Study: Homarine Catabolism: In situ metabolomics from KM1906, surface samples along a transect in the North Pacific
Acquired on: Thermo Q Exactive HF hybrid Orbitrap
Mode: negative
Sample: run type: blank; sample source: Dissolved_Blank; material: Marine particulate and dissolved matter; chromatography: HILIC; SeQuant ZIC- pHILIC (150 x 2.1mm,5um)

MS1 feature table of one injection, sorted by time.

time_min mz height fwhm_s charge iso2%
3.50 213.023 1.0e5 24 - -
3.50 61.037 7.7e4 10 - -
3.52 122.071 7.6e4 33 - -
3.53 61.018 2.9e5 8 - -
3.53 102.055 1.2e5 59 - -
3.55 61.036 9.2e4 37 - -
3.56 122.967 1.0e5 40 - -
3.56 206.163 9.0e4 31 - -
3.56 337.907 7.4e4 12 - -
3.58 156.996 7.6e4 7 - -
3.58 111.055 5.3e4 6 - -
3.59 194.940 2.6e5 136 - -
3.59 103.998 2.2e5 158 - -
3.59 139.022 1.4e5 21 - -
3.59 77.969 8.5e4 79 - -
3.59 124.040 7.4e4 9 - -
3.59 249.970 7.2e4 27 - -
3.61 227.092 8.3e4 14 - -
3.62 204.030 6.5e4 23 - -
3.62 144.975 6.4e4 27 - -
3.62 134.972 5.0e4 7 - -
3.64 212.131 1.5e5 31 - -
3.64 70.029 1.2e5 28 - -
3.65 173.986 1.8e5 10 - -
3.67 145.051 2.0e5 6 - -
3.67 228.932 8.5e4 32 - -
3.67 166.957 7.2e4 15 - -
3.70 177.981 8.6e4 6 - -
3.70 124.051 5.6e4 7 - -
3.72 142.014 5.6e4 5 - -
3.72 124.063 4.0e4 5 - -
3.73 61.002 2.6e5 5 - -
3.73 227.997 2.3e5 12 - -
3.73 136.991 1.3e5 17 - -
3.73 215.082 7.5e4 13 - -
3.75 127.039 9.7e4 17 - -
3.75 177.030 9.4e4 12 - -
3.78 283.630 7.2e4 5 - -
3.78 170.996 5.5e4 7 - -
3.79 169.098 8.2e4 17 - -
